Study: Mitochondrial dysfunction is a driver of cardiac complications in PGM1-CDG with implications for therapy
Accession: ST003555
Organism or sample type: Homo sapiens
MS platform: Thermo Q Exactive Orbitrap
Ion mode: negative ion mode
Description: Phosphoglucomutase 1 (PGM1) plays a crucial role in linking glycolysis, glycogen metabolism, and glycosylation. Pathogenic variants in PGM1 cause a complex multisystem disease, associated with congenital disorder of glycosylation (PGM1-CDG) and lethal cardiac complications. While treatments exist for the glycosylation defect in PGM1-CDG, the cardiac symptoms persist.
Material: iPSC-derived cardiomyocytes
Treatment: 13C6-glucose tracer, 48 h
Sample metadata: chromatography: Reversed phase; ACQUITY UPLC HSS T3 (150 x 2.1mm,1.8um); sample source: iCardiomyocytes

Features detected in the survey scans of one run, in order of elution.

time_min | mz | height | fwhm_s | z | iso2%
15.82 | 195.033 | 8.0e6 | 5 | - | -
15.85 | 99.082 | 5.7e5 | 71 | - | -
15.88 | 116.929 | 1.4e7 | 6 | - | -
15.91 | 197.040 | 2.4e6 | 10 | - | -
15.93 | 196.036 | 9.6e6 | 8 | - | -
15.93 | 121.030 | 7.7e6 | 9 | - | -
15.93 | 115.022 | 5.1e5 | 19 | - | -
15.94 | 195.033 | 1.5e7 | 12 | - | -
15.94 | 194.030 | 1.4e7 | 21 | - | -
15.94 | 268.119 | 7.1e6 | 30 | 1 | -
15.94 | 119.035 | 5.5e6 | 8 | - | -
15.94 | 111.009 | 2.6e6 | 24 | - | -
15.95 | 113.016 | 1.1e6 | 19 | - | -
15.95 | 112.012 | 1.1e6 | 20 | - | -
15.95 | 114.019 | 7.5e5 | 19 | - | -
16.05 | 195.033 | 1.2e7 | 4 | - | -
16.05 | 121.030 | 1.1e7 | 18 | 1 | -
16.05 | 196.036 | 7.7e6 | 10 | - | -
16.05 | 133.014 | 5.3e6 | 7 | - | -
16.06 | 141.017 | 1.5e7 | 6 | - | -
16.06 | 175.061 | 1.4e7 | 23 | - | -
16.06 | 130.944 | 1.1e7 | 5 | - | -
16.07 | 155.002 | 4.1e6 | 138 | - | -
16.09 | 176.065 | 1.0e6 | 23 | - | -
16.12 | 195.033 | 1.0e7 | 7 | - | -
16.13 | 141.017 | 1.6e7 | 15 | - | -
16.13 | 119.035 | 4.9e6 | 10 | - | -
16.14 | 133.014 | 5.7e6 | 9 | - | -
16.16 | 119.035 | 4.6e6 | 9 | - | -
16.17 | 116.929 | 1.6e7 | 3 | - | -
16.17 | 170.119 | 2.5e6 | 141 | - | -
16.21 | 130.944 | 1.2e7 | 9 | - | -
16.21 | 132.923 | 3.5e6 | 33 | - | -
16.21 | 116.921 | 3.2e6 | 46 | - | -
16.23 | 133.014 | 5.4e6 | 3 | - | -
16.24 | 172.098 | 3.5e6 | 42 | - | -
16.28 | 116.929 | 1.6e7 | 3 | - | -
16.28 | 130.944 | 1.2e7 | 5 | - | -
16.30 | 119.035 | 4.7e6 | 3 | - | -
16.34 | 196.036 | 1.4e6 | 8 | - | -
16.36 | 133.014 | 5.4e6 | 19 | - | -
16.36 | 119.035 | 5.0e6 | 11 | - | -
16.39 | 131.071 | 1.5e6 | 44 | - | -
16.40 | 141.017 | 1.4e7 | 4 | - | -
16.40 | 194.030 | 1.6e6 | 7 | - | -
16.44 | 159.103 | 8.6e6 | 9 | - | -
16.47 | 141.017 | 1.3e7 | 8 | - | -
16.47 | 132.923 | 3.6e6 | 19 | - | -
16.48 | 100.934 | 5.7e6 | 4 | - | -
16.48 | 198.113 | 1.6e6 | 75 | - | -
16.50 | 116.921 | 3.4e6 | 16 | - | -
16.53 | 119.035 | 4.1e6 | 2 | - | -
16.56 | 270.134 | 1.8e6 | 53 | - | -
16.57 | 100.934 | 5.9e6 | 6 | - | -
16.61 | 141.017 | 1.2e7 | 6 | - | -
16.62 | 155.071 | 7.6e6 | 6 | - | -
16.64 | 100.934 | 6.1e6 | 8 | - | -
16.65 | 141.017 | 1.2e7 | 8 | - | -
16.65 | 133.014 | 5.1e6 | 11 | - | -
16.65 | 115.040 | 3.9e6 | 22 | - | -
16.68 | 155.071 | 9.3e6 | 14 | - | -
16.68 | 119.035 | 4.8e6 | 7 | - | -
16.69 | 157.087 | 9.2e6 | 22 | 1 | -
16.73 | 157.087 | 8.9e6 | 7 | - | -
16.73 | 119.035 | 4.9e6 | 6 | - | -
16.73 | 116.921 | 3.4e6 | 20 | - | -
16.73 | 99.926 | 2.3e6 | 14 | - | -
16.74 | 187.098 | 4.0e6 | 78 | - | -
16.78 | 180.103 | 5.3e5 | 76 | - | -
16.81 | 133.014 | 4.9e6 | 11 | - | -
16.81 | 369.275 | 5.6e5 | 30 | - | -
16.82 | 130.944 | 1.4e7 | 73 | - | -
16.82 | 119.035 | 5.1e6 | 4 | - | -
16.85 | 157.087 | 6.8e6 | 19 | - | -
16.85 | 288.181 | 2.1e6 | 101 | 1 | -
16.86 | 214.145 | 5.7e5 | 86 | - | -
16.88 | 141.017 | 1.1e7 | 2 | - | -
16.89 | 119.035 | 4.5e6 | 4 | - | -
16.90 | 155.071 | 1.2e7 | 2 | 1 | -
16.90 | 352.157 | 9.6e5 | 78 | - | -
16.91 | 141.017 | 1.2e7 | 3 | - | -
16.91 | 132.923 | 3.7e6 | 27 | - | -
16.91 | 111.082 | 3.0e6 | 34 | 1 | -
16.91 | 224.129 | 7.4e5 | 46 | - | -
16.92 | 205.035 | 1.3e6 | 21 | 1 | -
16.93 | 192.067 | 2.2e6 | 18 | - | -
16.99 | 141.017 | 1.2e7 | 6 | - | -
17.00 | 129.056 | 6.3e6 | 5 | - | -
17.00 | 160.106 | 4.9e6 | 37 | 1 | -
17.00 | 241.106 | 7.9e5 | 34 | - | -
17.01 | 100.934 | 5.6e6 | 2 | - | -
17.03 | 133.014 | 4.9e6 | 19 | - | -
17.04 | 141.017 | 1.3e7 | 5 | - | -
17.04 | 100.934 | 6.0e6 | 8 | - | -
17.04 | 116.921 | 3.5e6 | 20 | - | -
17.04 | 99.926 | 2.4e6 | 35 | - | -
17.05 | 129.056 | 1.3e7 | 4 | - | -
17.05 | 168.103 | 6.9e5 | 53 | 1 | -
17.09 | 129.056 | 1.6e7 | 3 | - | -
17.10 | 119.035 | 4.8e6 | 8 | - | -
17.16 | 141.017 | 1.1e7 | 5 | - | -
17.16 | 157.087 | 3.9e6 | 17 | - | -
17.17 | 100.934 | 6.1e6 | 4 | - | -
17.21 | 119.035 | 4.9e6 | 12 | - | -
17.23 | 145.087 | 9.4e6 | 8 | - | -
17.23 | 132.923 | 3.8e6 | 17 | - | -
17.24 | 258.134 | 6.6e5 | 80 | - | -
17.24 | 172.991 | 6.4e5 | 15 | - | -
17.25 | 212.075 | 1.4e7 | 128 | - | -
17.27 | 141.017 | 1.1e7 | 12 | - | -
17.34 | 141.017 | 1.0e7 | 3 | - | -
17.35 | 143.108 | 2.9e6 | 72 | 1 | -
17.36 | 100.934 | 6.1e6 | 13 | - | -
17.36 | 116.921 | 3.6e6 | 6 | - | -
17.36 | 211.059 | 5.2e5 | 23 | - | -
17.37 | 133.014 | 4.8e6 | 11 | - | -
17.40 | 145.087 | 1.2e7 | 5 | - | -
17.42 | 116.929 | 1.5e7 | 3 | - | -
17.47 | 145.087 | 1.3e7 | 11 | 1 | -
17.47 | 100.934 | 5.8e6 | 8 | - | -
17.47 | 132.924 | 3.6e6 | 15 | - | -
17.52 | 119.035 | 4.8e6 | 5 | - | -
17.52 | 116.921 | 3.2e6 | 9 | - | -
17.55 | 144.067 | 3.0e6 | 35 | 1 | -
17.56 | 141.017 | 9.8e6 | 5 | - | -
17.56 | 165.019 | 2.3e6 | 23 | - | -
17.60 | 289.067 | 1.5e6 | 19 | 1 | -
17.61 | 481.977 | 7.9e5 | 28 | - | -
17.62 | 129.056 | 1.5e7 | 2 | - | -
17.62 | 286.129 | 1.3e6 | 48 | 1 | -
17.62 | 115.922 | 6.3e5 | 2 | - | -
17.65 | 141.017 | 9.3e6 | 2 | - | -
17.65 | 119.035 | 5.4e6 | 4 | - | -
17.70 | 303.083 | 1.5e7 | 19 | 1 | -
17.70 | 305.089 | 5.2e6 | 19 | - | -
17.70 | 307.096 | 2.3e6 | 19 | - | -
17.70 | 403.008 | 2.3e6 | 16 | 1 | -
17.70 | 285.072 | 2.0e6 | 18 | - | -
17.70 | 193.026 | 1.4e6 | 6 | - | -
17.70 | 405.015 | 7.8e5 | 15 | 1 | -
17.70 | 309.103 | 6.7e5 | 19 | - | -
17.71 | 306.093 | 2.3e6 | 18 | - | -
17.71 | 325.065 | 1.6e6 | 21 | 1 | -
17.71 | 287.079 | 6.8e5 | 19 | - | -
17.71 | 196.036 | 4.4e5 | 26 | - | -
17.72 | 308.100 | 1.2e6 | 19 | - | -
17.72 | 327.071 | 5.6e5 | 21 | - | -
17.72 | 192.023 | 5.2e5 | 26 | - | -
17.73 | 119.035 | 5.1e6 | 6 | - | -
17.73 | 195.033 | 6.8e5 | 26 | - | -
17.74 | 133.014 | 5.0e6 | 32 | - | -
17.74 | 142.124 | 1.6e6 | 178 | - | -
17.75 | 116.921 | 3.8e6 | 24 | - | -
17.75 | 132.924 | 3.6e6 | 5 | - | -
17.75 | 193.026 | 1.6e6 | 2 | - | -
17.76 | 194.030 | 6.3e5 | 25 | - | -
17.81 | 482.961 | 1.1e6 | 30 | - | -
17.89 | 157.051 | 2.6e6 | 28 | - | -
17.90 | 487.978 | 5.7e5 | 31 | - | -
17.92 | 167.035 | 9.0e6 | 12 | 1 | 1
17.92 | 119.035 | 4.9e6 | 11 | - | -
17.93 | 141.017 | 1.1e7 | 9 | - | -
17.93 | 113.061 | 8.8e5 | 29 | - | -
17.93 | 139.040 | 5.0e5 | 20 | - | -
17.94 | 171.086 | 8.5e5 | 33 | - | -
17.96 | 119.035 | 4.6e6 | 5 | - | -
18.00 | 212.075 | 1.4e7 | 5 | - | -
18.00 | 170.082 | 1.0e7 | 31 | - | -
18.00 | 167.035 | 7.8e6 | 5 | - | -
18.00 | 100.934 | 5.7e6 | 15 | - | -
18.00 | 175.098 | 4.5e6 | 18 | - | -
18.01 | 130.059 | 2.6e6 | 25 | - | -
18.04 | 141.017 | 1.4e7 | 9 | - | -
18.04 | 175.098 | 5.4e6 | 8 | 1 | -
18.04 | 133.014 | 5.2e6 | 8 | - | -
18.04 | 132.923 | 3.9e6 | 21 | - | -
18.04 | 211.059 | 6.9e5 | 18 | - | -
18.05 | 100.934 | 5.5e6 | 15 | - | -
18.12 | 116.929 | 1.6e7 | 10 | - | -
18.13 | 141.017 | 1.3e7 | 3 | - | -
18.16 | 274.166 | 1.6e6 | 40 | - | -
18.16 | 128.108 | 6.7e5 | 30 | - | -
18.19 | 132.923 | 3.4e6 | 5 | - | -
18.20 | 133.014 | 4.6e6 | 11 | - | -
18.20 | 159.066 | 1.7e6 | 38 | - | -
18.20 | 193.026 | 1.1e6 | 19 | - | -
18.22 | 132.924 | 3.1e6 | 3 | - | -
18.24 | 212.075 | 1.3e7 | 12 | - | -
18.25 | 286.166 | 7.8e5 | 56 | - | -
18.26 | 303.192 | 4.8e5 | 68 | - | -
18.27 | 170.082 | 4.1e6 | 31 | - | -
18.27 | 193.026 | 1.0e6 | 3 | - | -
18.27 | 527.971 | 6.3e5 | 29 | - | -
18.29 | 116.929 | 1.5e7 | 3 | - | -
18.30 | 87.045 | 1.6e7 | 4 | - | -
18.31 | 200.859 | 5.2e5 | 31 | - | -
18.33 | 141.017 | 1.5e7 | 8 | - | -
18.33 | 133.014 | 4.8e6 | 4 | - | -
18.34 | 512.009 | 6.3e5 | 28 | - | -
18.35 | 141.017 | 1.5e7 | 3 | - | -
